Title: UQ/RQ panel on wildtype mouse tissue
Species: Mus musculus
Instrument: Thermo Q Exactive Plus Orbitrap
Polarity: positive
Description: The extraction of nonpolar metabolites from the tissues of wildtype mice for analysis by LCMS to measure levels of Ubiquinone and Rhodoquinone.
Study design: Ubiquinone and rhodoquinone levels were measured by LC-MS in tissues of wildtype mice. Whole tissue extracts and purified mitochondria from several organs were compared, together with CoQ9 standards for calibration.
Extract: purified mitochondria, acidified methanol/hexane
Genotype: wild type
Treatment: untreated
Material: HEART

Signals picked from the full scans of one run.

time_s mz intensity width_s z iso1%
31 845.347 4.8e5 1 2 76
31 742.263 4.7e5 1 1 70
31 727.287 4.2e5 2 2 51
31 715.040 3.6e5 1 - -
31 726.286 3.6e5 2 - -
31 846.841 2.8e5 1 - -
31 980.368 2.0e5 1 - -
31 861.313 1.8e5 1 2 72
31 715.801 1.8e5 1 1 38
31 743.768 1.2e5 1 1 34
31 980.853 1.1e5 1 - -
31 769.221 2.6e6 2 1 36
31 772.220 5.1e5 2 - -
31 854.324 4.1e5 2 - -
31 972.869 2.6e5 2 2 96
31 897.352 1.3e5 1 - -
31 625.205 1.2e5 2 - -
31 966.880 1.1e5 1 - -
31 898.344 1.1e5 1 - -
31 854.826 2.1e5 2 - -
31 736.778 1.3e5 2 - -
31 636.327 1.0e5 2 - -
31 856.336 1.8e5 2 2 74
31 857.330 1.3e5 2 - -
31 975.382 6.1e6 2 1 43
31 771.221 9.9e5 2 - -
31 773.217 3.7e5 2 - -
31 991.357 2.5e5 2 - -
31 737.784 2.3e5 2 1 33
31 759.270 1.6e5 2 - -
31 774.209 1.3e5 1 1 76
31 619.167 9.3e4 1 - -
32 841.301 3.4e5 1 - -
32 836.544 1.9e5 2 - -
32 767.220 1.6e5 1 1 52
32 635.141 1.2e5 1 - -
32 725.784 1.1e5 1 - -
32 603.204 1.4e6 2 1 24
32 812.609 2.3e5 1 - -
32 887.563 1.7e5 1 1 48
